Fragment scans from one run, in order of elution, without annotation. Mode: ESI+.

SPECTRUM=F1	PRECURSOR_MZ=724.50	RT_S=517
133.085	2
696.427	2
701.415	2
702.415	3
705.420	4
706.403	3
707.410	3
708.403	2
709.420	2
710.438	5
710.780	2
711.108	2
712.417	3
713.336	100
713.937	2
714.195	2
714.339	34
715.108	3
715.341	17
715.450	2
715.767	2
716.339	6
717.344	2
717.431	2
718.433	3
719.412	13
720.414	7
721.410	4
722.429	2

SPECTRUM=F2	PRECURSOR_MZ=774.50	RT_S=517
747.465	4
751.449	9
751.945	4
752.459	8
752.956	4
753.447	7
755.793	4
756.449	4
757.362	100
757.946	4
758.366	38
759.366	21
759.457	5
760.364	7
760.447	4
761.128	5
761.466	11
761.805	10
762.140	8
762.463	9
763.441	7
764.453	6
765.452	6
766.472	8
766.805	11
767.143	13
767.471	12
767.807	4
768.131	4
768.456	5
769.454	8
769.961	5
770.473	5
771.465	8
771.802	5
772.143	4

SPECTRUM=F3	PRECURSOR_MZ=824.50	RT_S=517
794.489	43
794.998	33
795.500	27
798.495	37
798.831	30
799.163	28
801.397	94
801.484	34
802.403	37
803.160	27
803.394	26
803.471	44
803.832	86
804.166	97
804.497	100
804.825	41
805.474	35
806.483	41
807.489	39
808.496	65
808.830	39
809.006	28
809.163	32
809.499	34
810.496	38
811.492	35
811.822	27
812.480	33
813.484	33
814.484	37
816.486	45
816.819	27
817.482	37
818.487	25
821.174	26
821.491	32

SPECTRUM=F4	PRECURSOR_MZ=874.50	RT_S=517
835.516	23
835.850	25
840.848	39
841.184	53
841.526	50
841.858	27
848.516	22
849.530	20
850.025	34
850.523	43
851.030	22
851.521	22
853.501	21
853.835	23
854.500	28
855.500	33
857.515	25
858.514	24
861.504	22
862.515	32
863.199	20
863.526	39
864.036	31
864.420	100
864.504	34
865.043	20
865.422	75
866.419	20
868.516	26
869.499	27
870.512	25
871.532	20
872.032	32
872.204	21
872.544	55
872.878	45

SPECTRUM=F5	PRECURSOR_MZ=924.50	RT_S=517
900.546	18
901.526	18
902.364	26
902.516	16
904.477	100
905.072	17
905.512	74
906.060	19
906.214	15
906.514	48
907.462	75
908.465	40
909.231	16
909.554	31
909.900	24
910.228	22
910.546	38
913.537	30
914.231	20
914.544	39
914.903	38
915.239	64
915.561	58
915.901	29
916.223	19
916.550	30
917.536	21
918.549	25
919.221	20
919.556	39
920.064	24
920.485	44
920.573	17
921.443	61
922.437	32
922.546	28

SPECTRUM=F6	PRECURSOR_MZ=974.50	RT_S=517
946.921	11
948.557	11
950.566	17
950.913	10
951.245	10
951.486	100
951.912	27
952.253	22
952.499	35
952.582	27
952.922	12
953.234	12
953.488	33
954.488	12
954.565	10
955.547	15
956.577	17
957.543	30
958.577	11
959.052	11
959.553	16
960.574	16
961.575	21
962.582	12
964.564	10
965.545	16
968.568	9
971.575	12
971.883	10

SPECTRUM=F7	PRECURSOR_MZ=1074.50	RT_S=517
1030.638	9
1038.616	9
1039.620	11
1050.468	54
1050.626	5
1051.142	5
1051.253	5
1051.478	100
1051.932	6
1052.467	43
1052.613	6
1053.129	6
1053.478	10
1053.527	6
1053.605	7
1054.622	25
1055.605	15
1056.617	8
1057.122	7
1058.414	7
1058.609	5
1059.402	7
1060.591	9
1061.632	8
1062.619	13
1063.115	7
1065.623	7
1066.613	7
1067.615	6
1067.882	5
1068.597	14
1069.105	9
1069.602	8
1070.613	16
1071.600	12
1072.466	15

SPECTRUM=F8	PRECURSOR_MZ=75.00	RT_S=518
51.021	2
53.002	11
53.037	6
54.005	4
55.052	4
56.048	3
58.066	7
59.000	6
59.049	100
60.048	5
60.079	9
61.024	3
61.040	12
65.043	2
67.053	1
69.044	22
70.063	7
72.044	6
72.080	7
72.999	4
73.066	5

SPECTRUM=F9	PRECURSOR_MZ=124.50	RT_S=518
53.039	3
55.053	8
58.029	6
58.065	64
59.049	22
59.071	17
61.029	4
65.037	7
70.063	9
72.081	10
73.064	18
74.070	3
77.036	4
78.035	4
79.053	6
81.070	5
82.065	4
84.043	6
91.053	11
93.062	6
102.094	4
103.055	4
104.101	4
107.071	13
108.079	4
114.085	8
115.056	6
116.063	4
117.065	5
118.062	4
118.086	100
119.090	8
120.078	3
121.029	16
121.097	5
122.099	6

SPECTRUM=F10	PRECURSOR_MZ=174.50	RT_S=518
55.054	43
59.051	33
67.055	51
69.071	37
73.064	34
77.040	39
79.055	41
81.070	35
84.960	46
86.006	29
88.024	46
91.056	36
93.065	29
105.071	50
120.081	35
121.092	31
130.032	85
130.068	50
133.067	35
134.060	44
135.049	100
135.099	37
137.101	28
141.962	30
146.084	28
149.024	65
155.107	45
156.083	37
158.097	31
160.083	28
162.058	99
162.115	98
163.044	84
163.126	49
165.072	49
170.100	62

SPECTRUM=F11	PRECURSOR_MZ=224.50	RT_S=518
57.069	14
69.068	15
91.053	16
93.069	22
103.052	15
105.000	40
111.116	32
119.084	15
120.081	76
121.064	15
127.112	14
129.069	18
131.081	14
145.105	15
149.024	88
155.071	14
158.029	25
159.066	43
161.063	71
163.047	14
163.099	14
165.053	29
166.085	19
173.086	21
177.055	28
195.121	18
204.104	14
205.158	100
207.165	13
208.084	19
211.134	14
215.167	16
217.103	26
219.176	17
220.185	37
222.112	21

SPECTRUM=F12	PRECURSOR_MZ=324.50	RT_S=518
73.028	10
87.044	7
89.058	73
102.066	7
124.078	9
131.069	7
133.085	100
134.088	6
155.097	14
175.095	4
177.111	48
199.125	11
221.137	22
239.148	5
243.151	7
265.164	10
275.148	6
296.181	10
301.135	6
309.190	5
315.139	12
316.175	11
317.102	5
317.186	6
318.196	97
318.695	40
319.196	8

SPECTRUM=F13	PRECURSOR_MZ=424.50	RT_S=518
71.086	12
89.061	34
133.087	50
139.114	17
149.025	17
175.097	13
177.114	24
185.118	100
207.032	17
221.084	26
235.109	11
239.150	13
281.050	11
295.101	15
297.246	11
327.212	12
341.019	20
370.234	13
393.198	11
395.233	17
397.258	18
399.261	42
401.272	15
403.223	19
405.160	18
405.765	20
409.191	19
411.218	12
413.248	29
413.749	11
415.252	42
416.266	15
416.329	12
421.188	12
421.249	19
422.263	12

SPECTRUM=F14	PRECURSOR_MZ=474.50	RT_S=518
89.060	55
133.085	84
147.065	18
155.069	24
177.112	41
195.122	23
221.085	21
239.149	26
243.124	22
283.178	24
327.200	21
341.017	54
369.129	20
415.254	18
429.091	34
435.251	35
443.284	21
444.265	21
445.122	64
446.120	31
447.124	23
451.206	20
453.216	32
455.233	25
456.256	17
457.268	100
457.772	33
458.269	27
459.170	17
459.281	58
460.282	26
461.294	45
461.799	19
464.258	17
465.781	62
466.277	31

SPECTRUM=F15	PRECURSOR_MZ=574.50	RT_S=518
86.058	10
89.058	11
133.085	21
177.109	10
265.164	7
543.301	18
544.300	8
547.331	51
548.335	13
550.339	10
556.347	8
557.289	8
560.325	27
561.344	14
562.348	21
562.688	8
563.357	13
564.356	100
565.358	38
565.725	8
566.351	16
566.684	7
567.023	12
567.352	19
567.693	8
569.260	7
569.311	19
570.345	17
571.354	9
572.358	52
572.859	35

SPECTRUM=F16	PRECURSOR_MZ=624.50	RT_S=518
89.058	11
133.084	23
175.095	3
177.112	15
221.138	5
265.164	4
309.190	3
353.216	4
355.068	4
547.327	3
587.324	10
588.320	3
591.356	60
592.361	20
593.359	6
603.366	4
604.046	3
604.356	15
605.354	7
606.357	5
608.382	100
609.315	4
609.388	49
610.175	11
610.386	15
611.186	4
611.383	5
612.190	4
612.354	3
613.340	28
614.348	13
615.350	3
618.889	3
619.386	4
620.887	3
622.366	5

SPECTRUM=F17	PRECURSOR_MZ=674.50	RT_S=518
89.059	10
131.070	3
133.085	25
175.097	5
177.112	17
221.139	7
265.162	4
309.188	4
353.218	4
489.227	3
591.359	3
635.384	69
636.391	25
637.394	8
650.383	7
651.072	3
651.397	3
652.410	100
653.325	3
653.415	64
654.416	26
655.286	6
655.416	8
655.760	5
656.284	3
657.368	47
658.368	16
659.382	6
666.383	8
667.399	3
669.311	30
670.311	11
671.312	6
672.324	3

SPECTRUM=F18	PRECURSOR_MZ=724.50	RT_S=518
133.085	5
177.112	3
693.428	2
696.427	2
701.419	2
702.411	3
703.420	2
705.421	3
706.392	3
707.395	2
709.426	2
709.933	2
710.436	6
710.776	2
711.433	2
713.336	100
713.933	2
714.338	33
714.428	4
714.935	3
715.337	19
715.441	3
716.332	6
716.414	2
718.424	2
719.409	30
720.412	14
721.416	5
722.413	4

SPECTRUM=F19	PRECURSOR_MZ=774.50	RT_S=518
739.458	2
751.449	3
751.794	2
752.132	2
752.453	4
752.955	2
753.446	3
757.357	100
758.363	35
759.362	17
760.358	5
760.458	2
760.953	2
761.131	2
761.469	5
761.799	4
762.134	3
762.466	3
763.431	4
764.453	3
765.462	3
766.129	2
766.463	4
766.804	5
767.132	5
767.471	5
767.806	2
768.464	2
769.457	4
769.729	2
769.962	2
770.467	2
771.466	3
771.799	3
772.131	2
772.468	2

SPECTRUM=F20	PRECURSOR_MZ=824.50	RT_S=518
793.489	27
794.498	33
795.005	30
795.492	23
798.496	31
798.828	51
799.491	33
800.475	29
801.385	100
801.482	27
802.388	38
803.162	31
803.482	64
803.825	77
804.154	81
804.491	85
804.827	38
805.155	29
805.474	37
806.480	35
807.488	44
807.985	26
808.491	68
808.823	28
809.165	30
809.488	33
811.149	24
811.486	40
812.484	37
813.484	31
815.490	25
816.484	38
817.480	35
818.469	37
820.479	25
821.503	29

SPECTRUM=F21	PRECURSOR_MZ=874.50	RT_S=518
840.849	23
841.179	38
841.515	35
843.519	24
848.501	19
849.514	25
850.026	25
850.523	51
851.030	22
851.518	18
852.498	23
853.507	27
853.821	23
854.498	21
855.516	24
856.511	22
857.519	21
858.521	23
860.498	21
861.496	27
862.515	30
863.026	19
863.510	41
863.861	18
864.025	31
864.408	100
864.528	32
865.409	48
868.495	25
869.505	30
870.512	22
871.523	18
872.034	18
872.193	19
872.534	54
872.867	48

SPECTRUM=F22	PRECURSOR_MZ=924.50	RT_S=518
900.543	19
901.534	19
902.502	21
903.522	30
904.474	100
905.491	66
906.071	19
906.491	17
906.550	20
907.452	56
908.482	43
909.548	39
909.898	23
910.221	19
910.556	39
910.857	28
911.188	18
911.527	28
913.541	28
914.549	44
914.895	55
915.230	53
915.555	64
915.903	34
916.226	20
916.519	24
917.537	22
918.553	19
919.561	37
920.066	23
920.233	19
920.472	31
920.559	23
921.442	50
922.438	19
922.538	25

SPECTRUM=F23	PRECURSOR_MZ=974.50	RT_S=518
950.551	11
951.237	13
951.482	100
951.579	10
951.916	25
952.243	27
952.519	79
952.919	15
953.243	13
953.496	29
953.573	10
954.087	13
954.491	17
955.578	13
956.246	13
956.570	15
957.548	31
958.047	12
958.544	16
958.904	10
959.554	28
960.574	22
961.573	17
962.580	12
964.567	14
965.536	21
966.574	17
967.564	17
968.080	12
969.560	12
970.561	11
971.574	12

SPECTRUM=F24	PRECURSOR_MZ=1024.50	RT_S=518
987.582	41
988.587	52
989.269	44
989.606	41
990.610	55
996.096	43
1001.086	44
1001.597	87
1002.581	69
1002.939	64
1003.598	61
1004.571	59
1005.577	58
1006.077	46
1006.585	49
1007.079	49
1008.078	47
1008.599	72
1009.125	41
1009.589	86
1010.181	48
1010.532	100
1011.609	45
1012.585	64
1013.064	50
1013.565	72
1014.072	51
1014.583	71
1015.588	90
1016.603	60
1018.601	99
1019.581	52
1020.608	46
1021.591	71
1022.232	54
1022.562	99

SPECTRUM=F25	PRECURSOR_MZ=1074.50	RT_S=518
1030.624	6
1031.647	5
1038.653	8
1039.139	7
1039.633	9
1045.619	8
1046.633	7
1050.113	8
1050.471	51
1051.093	6
1051.473	100
1052.488	39
1053.498	11
1054.630	21
1055.116	6
1055.629	13
1056.620	11
1057.608	9
1058.301	6
1059.414	8
1060.600	6
1061.141	7
1061.594	7
1061.649	8
1062.629	11
1063.611	5
1065.143	7
1067.571	7
1068.620	13
1069.085	6
1069.610	10
1070.609	18
1071.047	6
1071.623	11
1072.437	10
1072.666	8

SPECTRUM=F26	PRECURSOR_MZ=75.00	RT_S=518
51.021	2
53.002	10
53.038	6
55.055	1
56.051	3
58.063	2
59.051	100
60.046	3
61.041	11
65.037	5
69.046	25
70.065	3
72.044	7
72.997	2
73.072	4

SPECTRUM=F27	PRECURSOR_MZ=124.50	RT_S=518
55.055	4
56.050	4
58.066	46
59.050	24
59.071	8
60.054	5
61.031	4
65.039	10
69.070	7
70.067	6
71.050	9
72.083	14
73.067	20
77.039	8
79.054	5
80.050	4
84.045	5
84.960	6
89.060	9
91.055	11
93.068	7
99.075	4
100.078	6
101.060	7
107.081	6
108.080	6
114.068	5
114.096	9
115.055	6
117.084	8
118.088	100
119.090	7
120.083	5
121.028	8
122.040	7
122.098	11

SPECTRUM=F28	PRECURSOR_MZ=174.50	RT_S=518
55.056	44
67.056	43
73.065	34
77.040	34
79.055	37
81.071	34
86.006	28
88.022	39
91.056	37
93.073	29
103.053	29
105.070	47
107.049	27
107.081	27
109.101	38
119.087	27
120.083	37
130.035	55
134.061	73
135.045	87
145.075	27
147.093	36
149.024	100
155.110	27
156.101	31
157.095	27
158.096	29
159.074	27
161.099	33
162.055	90
162.113	92
163.041	49
163.120	32
164.088	31
169.081	27
171.106	33

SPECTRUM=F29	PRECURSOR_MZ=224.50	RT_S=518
55.054	14
71.049	18
83.048	15
91.054	21
93.068	31
103.050	15
104.999	38
105.068	17
115.054	19
119.084	24
120.079	71
121.099	17
128.058	18
129.064	16
140.999	18
149.022	100
150.025	14
153.087	14
159.064	35
161.064	33
163.109	20
165.053	29
167.069	16
173.079	25
177.127	18
181.089	15
192.082	23
200.131	15
201.106	17
205.157	95
206.156	37
214.088	20
217.109	27
219.174	17
220.182	32
222.119	33

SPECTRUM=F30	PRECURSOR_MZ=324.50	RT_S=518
73.028	12
87.043	15
89.060	84
90.063	6
102.068	5
112.897	5
124.080	10
131.069	6
133.086	100
134.088	8
146.093	5
151.094	7
155.099	17
175.093	8
177.112	47
187.098	8
199.123	11
221.138	25
243.152	8
265.167	9
283.172	6
296.183	14
301.142	11
302.130	5
309.187	7
315.143	13
316.181	7
318.196	85
318.699	30
319.203	11

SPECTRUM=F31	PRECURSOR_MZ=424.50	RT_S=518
89.061	47
131.068	27
133.085	99
149.023	37
155.069	39
175.100	31
177.112	52
219.121	30
221.083	52
235.112	35
239.150	36
291.110	27
295.112	29
341.018	39
381.241	29
385.158	34
395.232	37
399.258	100
400.267	54
401.252	42
403.189	34
405.159	33
406.246	30
409.189	85
410.218	45
413.233	80
414.238	33
415.099	28
415.258	83
416.264	40
417.218	32
418.198	31
419.178	61
420.233	43
421.241	50
422.186	36

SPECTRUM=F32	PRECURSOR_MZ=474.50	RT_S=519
89.059	68
133.086	100
147.066	27
151.096	19
155.070	26
177.113	57
195.124	29
199.097	19
207.031	21
221.087	30
243.125	22
263.141	25
283.176	26
287.146	22
295.106	20
331.179	19
341.017	74
342.018	22
429.090	53
435.252	24
443.270	19
445.118	57
446.126	34
447.120	19
453.213	46
455.254	26
457.270	83
457.771	25
458.271	21
459.281	55
460.285	23
461.299	34
465.172	19
465.780	55
466.284	28
467.292	20

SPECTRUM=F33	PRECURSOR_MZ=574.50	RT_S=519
89.060	8
133.086	21
177.114	10
485.281	6
543.297	20
547.330	42
548.342	11
549.340	6
550.347	8
554.293	9
555.264	10
556.350	8
556.838	6
557.255	6
558.339	8
560.325	27
561.344	11
562.328	14
563.355	20
563.864	9
564.359	100
565.281	6
565.359	32
566.361	16
567.026	7
567.350	12
569.300	20
570.350	11
570.861	9
571.251	6
571.348	7
572.363	43
572.864	20

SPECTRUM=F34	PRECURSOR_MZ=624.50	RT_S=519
89.059	9
133.084	24
177.110	15
221.136	5
265.166	3
355.068	4
503.303	3
587.322	10
588.331	3
591.357	62
592.361	20
593.358	5
603.375	4
604.049	4
604.357	18
605.352	9
606.362	6
607.376	3
608.383	100
609.389	53
610.184	7
610.390	16
611.193	4
611.388	4
612.187	4
613.343	29
613.713	3
614.347	11
615.349	4
619.387	3
622.363	7

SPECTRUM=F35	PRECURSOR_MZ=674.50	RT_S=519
89.058	10
133.085	25
175.098	4
177.111	16
221.138	6
265.164	4
309.188	4
353.215	3
591.358	3
635.383	66
636.388	24
637.390	7
650.391	7
650.736	3
651.390	3
652.408	100
653.326	3
653.414	61
654.417	24
655.277	6
655.414	8
655.754	5
657.365	41
658.371	13
658.900	3
659.386	5
660.393	3
666.389	7
667.392	3
669.310	32
670.314	10
671.309	5

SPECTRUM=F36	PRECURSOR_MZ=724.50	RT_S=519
89.058	3
133.085	8
155.069	3
177.113	5
701.415	3
702.421	2
703.421	3
704.422	2
705.418	3
706.394	3
707.410	2
708.421	2
710.436	4
710.778	2
711.437	2
713.334	100
714.194	2
714.339	33
714.432	5
714.693	2
714.934	2
715.104	2
715.333	16
715.430	4
716.338	8
717.345	2
718.439	2
719.406	49
720.412	20
721.410	9
722.423	3

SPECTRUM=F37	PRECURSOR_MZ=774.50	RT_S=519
750.435	1
751.445	2
751.954	1
752.457	2
752.961	1
753.456	2
754.943	1
755.460	2
756.459	1
757.361	100
758.367	34
759.365	18
760.371	6
760.797	1
761.371	1
761.471	3
761.810	3
762.139	2
762.469	2
763.450	2
764.455	2
765.461	2
766.474	2
766.802	3
767.138	4
767.469	3
767.804	1
768.465	1
768.947	1
769.462	2
771.468	2
771.808	2
772.469	1

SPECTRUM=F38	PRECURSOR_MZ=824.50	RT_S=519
793.990	29
794.487	50
794.998	43
798.493	38
798.827	40
799.163	38
799.490	31
800.480	42
801.389	98
802.383	55
802.473	31
803.148	31
803.487	28
803.825	80
804.160	99
804.488	100
804.823	63
805.458	60
806.482	30
807.483	43
807.987	29
808.486	71
808.820	36
809.490	42
810.478	31
811.478	34
812.484	37
813.480	41
814.479	40
815.492	31
816.482	45
817.472	31
818.476	40
819.465	35
821.496	36
822.480	29

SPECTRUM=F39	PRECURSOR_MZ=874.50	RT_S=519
840.853	24
841.182	36
841.521	35
845.520	21
850.027	30
850.524	49
853.503	36
854.185	23
854.511	26
855.513	30
856.520	27
857.513	22
858.518	26
859.503	20
860.510	27
861.491	26
862.510	32
863.031	20
863.527	49
863.850	21
864.031	33
864.198	21
864.411	100
864.526	29
865.030	25
865.422	56
866.429	25
868.180	21
868.507	25
869.519	30
870.517	28
871.519	21
872.210	25
872.538	66
872.875	63
874.508	36

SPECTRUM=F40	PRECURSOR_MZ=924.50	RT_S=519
899.548	17
900.540	22
903.522	18
904.472	100
905.469	54
905.544	26
906.052	20
906.508	38
907.450	42
908.478	32
908.880	17
909.226	18
909.562	30
909.891	26
910.228	23
910.549	28
911.514	24
912.551	18
913.546	22
914.553	32
914.894	46
915.229	62
915.562	48
915.891	38
916.228	18
916.543	22
917.544	18
918.545	22
919.558	33
919.885	17
920.074	19
920.474	21
920.557	21
921.436	39
921.534	21
922.547	21

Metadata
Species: Homo sapiens
MS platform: TripleTOF 5600+
Clinical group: NASH with hepatocellular carcinoma
Method: SWATH positive mode
Material: serum
Data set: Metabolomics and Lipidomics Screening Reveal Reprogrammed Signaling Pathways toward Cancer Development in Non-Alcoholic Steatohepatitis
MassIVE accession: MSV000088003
